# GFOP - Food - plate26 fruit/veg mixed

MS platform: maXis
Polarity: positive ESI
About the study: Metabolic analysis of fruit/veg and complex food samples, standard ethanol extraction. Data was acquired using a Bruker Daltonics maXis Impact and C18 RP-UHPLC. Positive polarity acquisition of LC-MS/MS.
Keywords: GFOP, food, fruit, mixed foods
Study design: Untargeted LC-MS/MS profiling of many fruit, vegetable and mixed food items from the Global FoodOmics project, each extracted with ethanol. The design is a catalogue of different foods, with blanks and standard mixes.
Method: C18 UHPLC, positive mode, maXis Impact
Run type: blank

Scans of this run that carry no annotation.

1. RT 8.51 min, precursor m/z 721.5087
(148.9933 43)
(721.5098 999)

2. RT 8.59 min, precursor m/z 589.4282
(587.5498 385)
(589.4300 999)

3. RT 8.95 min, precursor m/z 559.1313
(223.0629 89)
(224.0610 36)
(225.0596 68)
(226.0447 38)
(227.0397 45)
(285.0110 32)
(287.0084 40)
(299.0590 55)
(300.0591 33)
(301.0594 53)
(356.0700 44)
(357.0676 90)
(358.0646 25)
(559.1317 999)

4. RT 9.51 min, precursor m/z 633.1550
(183.1762 75)
(223.0621 70)
(224.0633 49)
(225.0592 55)
(285.0079 57)
(355.0694 74)
(356.0698 91)
(357.0689 175)
(358.0679 53)
(383.3174 63)
(411.3470 207)
(433.3347 86)
(467.4109 72)
(633.1514 999)

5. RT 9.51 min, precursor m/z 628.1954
(223.0627 583)
(224.0653 148)
(225.0424 244)
(281.0499 111)
(285.0078 301)
(286.0089 143)
(299.0614 527)
(300.0609 184)
(355.0703 999)
(356.0703 337)
(357.0672 221)
(359.0304 301)
(360.0280 133)
(371.1023 262)

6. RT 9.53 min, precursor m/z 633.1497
(223.0617 98)
(224.0645 45)
(225.0600 50)
(287.0073 59)
(299.0613 68)
(300.0617 45)
(301.0601 70)
(355.0704 93)
(356.0682 85)
(357.0677 210)
(358.0679 51)
(361.0262 55)
(411.3456 57)
(633.1505 999)

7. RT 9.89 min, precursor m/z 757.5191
(124.9996 63)
(184.0728 999)
(185.0761 102)
(575.5015 152)
(576.5019 53)
(757.5193 932)

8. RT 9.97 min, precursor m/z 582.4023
(558.0082 60)
(582.4050 999)

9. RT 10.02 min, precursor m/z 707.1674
(223.0632 47)
(285.0074 39)
(287.0074 28)
(299.0617 57)
(300.0628 37)
(301.0595 46)
(355.0713 82)
(356.0697 51)
(357.0684 116)
(360.0271 38)
(361.0274 38)
(373.0982 29)
(431.0885 32)
(707.1688 999)

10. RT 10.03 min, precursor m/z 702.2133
(223.0632 574)
(225.0440 209)
(285.0094 335)
(299.0617 669)
(341.0190 135)
(355.0691 999)
(356.0708 359)
(357.0680 220)
(359.0275 541)
(360.0284 163)
(371.1016 320)
(429.0876 199)
(575.5021 641)
(576.5052 270)

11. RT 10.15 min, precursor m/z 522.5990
(270.3142 65)
(522.5979 999)

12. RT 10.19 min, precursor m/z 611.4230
(609.3325 49)
(611.4196 999)

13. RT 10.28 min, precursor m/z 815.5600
(184.0726 190)
(633.5786 55)
(815.5601 999)

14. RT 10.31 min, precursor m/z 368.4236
(95.0866 50)
(324.3282 198)
(368.4256 999)

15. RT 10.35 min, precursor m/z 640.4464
(283.2598 205)
(311.2929 187)
(638.6105 79)
(640.4467 999)

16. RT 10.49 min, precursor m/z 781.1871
(184.0737 119)
(223.0632 53)
(299.0596 80)
(300.0642 49)
(301.0577 54)
(355.0677 95)
(356.0701 108)
(357.0673 119)
(358.0667 32)
(359.0303 55)
(361.0230 50)
(371.1015 35)
(373.1007 32)
(781.1872 999)

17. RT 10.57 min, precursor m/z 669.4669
(283.2624 81)
(311.2948 60)
(575.5022 52)
(669.4667 999)

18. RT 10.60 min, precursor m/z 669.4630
(283.2625 67)
(311.2927 152)
(312.2997 53)
(386.3437 97)
(669.4656 999)

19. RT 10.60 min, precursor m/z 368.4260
(324.3226 235)
(368.4249 999)

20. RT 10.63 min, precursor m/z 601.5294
(599.4929 51)
(601.5291 999)

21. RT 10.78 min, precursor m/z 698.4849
(95.0865 67)
(109.1002 68)
(183.0416 68)
(239.2336 87)
(245.2210 50)
(263.2346 52)
(313.2741 97)
(384.3262 55)
(573.4920 122)
(575.5037 645)
(576.5087 138)
(599.5092 54)
(698.4852 999)

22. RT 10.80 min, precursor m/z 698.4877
(109.1017 48)
(263.2377 53)
(311.2906 63)
(313.2710 48)
(337.2725 96)
(573.4840 79)
(575.5050 670)
(576.5070 222)
(577.5262 51)
(599.5013 80)
(601.5104 61)
(603.5328 75)
(698.4864 999)

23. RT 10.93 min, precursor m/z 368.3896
(102.0900 56)
(116.1067 27)
(324.3277 179)
(325.3276 33)
(368.3885 999)

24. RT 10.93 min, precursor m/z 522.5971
(270.3143 39)
(522.5984 999)

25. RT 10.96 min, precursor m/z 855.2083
(223.0618 81)
(225.0612 49)
(299.0609 113)
(301.0595 68)
(355.0712 185)
(356.0711 141)
(357.0675 156)
(359.0276 115)
(371.0996 100)
(372.1090 76)
(373.0979 91)
(429.0917 69)
(431.0819 48)
(855.2055 999)

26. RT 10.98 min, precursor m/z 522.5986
(190.9025 28)
(522.5972 999)

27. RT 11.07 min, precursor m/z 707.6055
(705.5920 11)
(707.6065 999)

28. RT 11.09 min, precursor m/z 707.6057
(705.5906 68)
(707.6062 999)

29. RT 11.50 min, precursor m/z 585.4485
(529.3847 59)
(530.3934 17)
(585.4484 999)

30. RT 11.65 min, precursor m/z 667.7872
(283.2620 62)
(311.1454 51)
(311.3005 203)
(312.3026 50)
(665.4250 73)
(665.4913 58)
(665.5364 82)
(667.7877 999)

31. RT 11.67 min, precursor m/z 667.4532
(283.2598 52)
(311.2972 197)
(312.2961 47)
(552.3221 44)
(664.4319 59)
(664.4775 59)
(665.4457 67)
(665.5361 110)
(667.4540 999)

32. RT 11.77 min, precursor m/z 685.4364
(685.4365 999)

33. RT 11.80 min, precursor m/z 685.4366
(685.4367 999)

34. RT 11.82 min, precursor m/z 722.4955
(148.9970 53)
(495.2675 89)
(496.2720 28)
(551.3282 106)
(552.3354 39)
(597.4813 30)
(607.3909 94)
(608.3961 34)
(663.4540 76)
(664.4614 26)
(685.4370 999)
(686.4402 268)

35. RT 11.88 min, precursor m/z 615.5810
(613.3221 16)
(615.5809 999)

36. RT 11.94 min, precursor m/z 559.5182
(557.4376 24)
(559.5164 999)

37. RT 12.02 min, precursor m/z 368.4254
(86.0961 12)
(152.9691 14)
(173.9874 13)
(195.9723 24)
(324.3249 388)
(325.3283 91)
(368.4252 999)

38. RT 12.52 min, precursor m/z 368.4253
(60.0834 29)
(173.9880 36)
(181.0825 26)
(195.9700 66)
(324.3260 352)
(325.3297 82)
(368.4247 999)

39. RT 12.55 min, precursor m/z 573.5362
(152.9646 86)
(195.9696 51)
(237.9805 66)
(573.5325 999)

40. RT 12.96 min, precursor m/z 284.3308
(115.9650 48)
(173.9890 48)
(210.8817 62)
(228.8941 100)
(233.9012 53)
(251.9096 27)
(284.3309 999)

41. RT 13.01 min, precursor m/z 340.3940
(60.0831 29)
(109.0995 26)
(240.2320 48)
(296.2949 999)
(297.2966 211)
(340.3939 982)

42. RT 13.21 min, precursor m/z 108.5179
(57.9372 888)
(59.9334 208)
(88.0052 335)
(97.0101 999)
(99.9485 637)
(101.9502 891)
(102.9487 281)
(106.0155 500)
